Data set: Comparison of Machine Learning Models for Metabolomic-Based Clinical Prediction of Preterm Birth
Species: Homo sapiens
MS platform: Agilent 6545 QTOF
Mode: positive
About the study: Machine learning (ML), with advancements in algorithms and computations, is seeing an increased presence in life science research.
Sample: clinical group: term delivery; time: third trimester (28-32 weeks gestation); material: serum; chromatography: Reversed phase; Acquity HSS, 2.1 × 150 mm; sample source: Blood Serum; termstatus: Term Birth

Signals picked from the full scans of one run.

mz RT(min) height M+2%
172.169 8.85 2.0e3 -
425.148 8.85 1.8e3 -
695.454 8.85 1.5e3 -
339.213 8.85 1.4e3 -
331.132 8.85 7.6e2 -
406.166 8.85 7.3e2 -
445.245 8.85 5.8e2 -
263.087 8.85 4.6e2 -
690.498 8.85 4.2e2 -
486.109 8.85 4.0e2 -
790.404 8.85 3.9e2 -
242.573 8.86 8.5e2 -
477.161 8.86 4.8e2 -
262.086 8.86 7.2e2 -
483.302 8.86 4.5e2 -
646.472 8.88 6.3e2 -
359.221 8.88 4.6e2 -
651.428 8.88 2.4e3 -
296.162 8.89 7.8e2 -
696.457 8.89 5.1e2 -
539.857 8.90 4.5e2 -
274.180 8.90 4.5e2 -
363.177 8.91 5.2e2 -
267.192 8.91 4.7e2 -
652.430 8.91 7.5e2 -
564.347 8.91 6.6e2 -
542.835 8.91 4.6e2 -
251.197 8.92 1.0e3 -
241.120 8.92 3.8e2 -
323.146 8.92 5.6e2 -
586.359 8.92 4.3e2 -
247.167 8.93 1.4e3 -
497.271 8.93 9.5e2 -
276.195 8.93 7.6e2 -
238.111 8.93 6.5e2 -
325.161 8.93 6.2e2 -
237.146 8.93 4.1e2 -
254.083 8.93 4.1e2 -
244.129 8.93 4.0e2 -
411.202 8.94 8.6e2 -
281.209 8.94 8.1e2 -
353.192 8.94 4.9e2 -
297.110 8.94 4.0e2 -
279.193 8.94 4.0e2 -
278.209 8.95 1.7e3 -
299.080 8.95 1.5e3 -
271.086 8.95 9.1e2 -
380.255 8.95 7.5e2 -
542.333 8.95 7.1e2 -
520.823 8.95 6.7e2 -
341.156 8.95 6.7e2 -
285.146 8.95 5.1e2 -
295.111 8.95 4.4e2 -
351.177 8.95 4.0e2 -
140.068 8.95 8.5e2 -
197.085 8.95 5.6e2 -
644.401 8.95 3.8e2 -
241.177 8.96 1.5e3 -
602.446 8.97 8.0e2 -
517.843 8.97 5.1e2 -
330.336 8.97 5.0e2 -
209.190 8.98 7.6e2 -
395.230 8.98 6.5e2 -
261.145 8.98 4.4e2 -
473.263 8.99 4.5e2 -
119.086 9.00 1.6e3 -
514.315 9.00 1.6e3 -
135.081 9.00 7.1e2 -
846.439 9.00 3.8e2 -
494.252 9.00 1.6e3 -
520.321 9.00 1.0e3 -
227.083 9.00 9.6e2 -
281.138 9.00 5.4e2 -
107.086 9.00 3.7e2 -
558.420 9.01 1.0e3 -
234.148 9.01 7.7e2 -
518.341 9.01 3.8e2 -
564.378 9.01 1.2e3 -
498.809 9.01 8.4e2 -
235.166 9.01 3.9e2 -
295.189 9.02 1.5e3 -
285.203 9.02 4.0e2 -
187.586 9.02 8.8e2 -
465.304 9.02 3.7e2 -
490.289 9.03 1.2e3 -
255.193 9.03 3.9e2 -
323.158 9.03 4.6e2 -
498.308 9.04 1.4e3 -
253.631 9.04 1.1e3 -
569.328 9.04 4.4e2 -
186.185 9.05 5.2e2 -
600.375 9.05 4.6e2 -
495.830 9.05 8.1e2 -
476.295 9.06 2.1e3 -
176.143 9.06 1.7e3 -
239.162 9.06 4.0e2 -
290.208 9.06 4.7e2 -
224.143 9.07 5.8e2 -
474.319 9.07 5.0e2 -
121.088 9.07 3.9e2 -
476.796 9.08 9.5e2 -
122.097 9.08 7.8e2 -
578.362 9.08 4.0e2 -
619.400 9.08 5.8e2 -
186.956 9.09 1.3e3 -
473.817 9.09 1.0e3 -
451.804 9.09 1.2e3 -
200.094 9.10 5.0e2 -
443.291 9.10 3.8e2 -
265.572 9.11 7.2e2 -
547.344 9.11 6.1e2 -
405.224 9.11 4.7e2 -
530.136 9.11 4.6e2 -
275.161 9.11 4.4e2 -
190.159 9.11 1.9e3 -
335.218 9.11 5.6e2 -
473.145 9.12 2.4e3 -
514.393 9.12 1.0e3 -
251.163 9.12 7.7e2 -
452.166 9.12 3.7e2 -
307.224 9.12 6.4e2 -
495.127 9.13 5.8e2 -
233.153 9.13 3.8e2 -
286.085 9.13 5.7e2 -
451.163 9.14 1.8e3 -
89.008 9.14 4.4e2 -
276.195 9.14 1.9e3 -
198.602 9.14 4.3e2 -
659.407 9.15 3.7e2 -
279.193 9.16 5.0e2 -
87.925 9.16 3.7e2 -
429.791 9.16 1.3e3 -
497.270 9.16 4.0e2 -
425.214 9.17 9.7e2 -
637.394 9.17 5.0e2 -
540.305 9.17 4.9e2 -
255.157 9.17 3.7e2 -
518.323 9.17 1.6e3 -
329.208 9.17 5.6e2 -
841.547 9.17 4.7e2 -
278.639 9.18 6.6e2 -
433.271 9.18 4.3e2 -
336.164 9.19 5.4e2 -
309.203 9.19 3.7e2 -
470.367 9.20 8.8e2 -
615.883 9.20 5.2e2 -
235.166 9.21 6.1e2 -
399.264 9.21 3.7e2 -
542.323 9.21 2.0e3 -
365.171 9.21 1.4e3 -
432.770 9.21 1.2e3 -
495.190 9.21 1.1e3 -
564.304 9.21 6.7e2 -
408.279 9.21 4.7e2 -
612.903 9.21 4.1e2 -
540.247 9.21 4.1e2 -
512.216 9.22 8.5e2 -
483.226 9.22 5.8e2 -
498.190 9.22 4.2e2 -
279.192 9.22 3.7e2 -
445.278 9.22 2.3e3 -
242.117 9.22 2.2e3 -
462.305 9.22 9.0e2 -
797.521 9.22 8.7e2 -
427.268 9.22 8.6e2 -
324.141 9.22 8.4e2 -
293.208 9.22 6.6e2 -
290.639 9.22 6.0e2 -
489.242 9.22 5.0e2 -
615.381 9.23 6.6e2 -
319.187 9.23 5.2e2 -
411.259 9.23 4.5e2 -
115.963 9.24 5.9e2 -
407.778 9.24 1.1e3 -
356.279 9.24 6.8e2 -
798.524 9.24 4.2e2 -
590.890 9.25 6.1e2 -
397.255 9.25 1.2e3 -
172.977 9.25 5.6e2 -
511.287 9.25 5.3e2 -
569.378 9.26 5.2e2 -
439.229 9.27 2.0e3 -
593.367 9.27 1.2e3 -
388.744 9.27 1.0e3 -
278.175 9.27 5.4e2 -
68.495 9.27 3.7e2 -
244.226 9.28 4.6e2 -
753.495 9.28 1.8e3 -
186.185 9.28 3.9e2 -
305.208 9.29 1.0e3 -
568.877 9.29 8.3e2 -
295.189 9.30 7.2e2 -
754.498 9.30 6.8e2 -
748.540 9.30 5.8e2 -
385.765 9.30 4.3e2 -
351.157 9.30 4.1e2 -
330.227 9.30 4.0e2 -
547.366 9.30 6.8e2 -
279.098 9.31 9.5e2 -
538.350 9.31 3.7e2 -
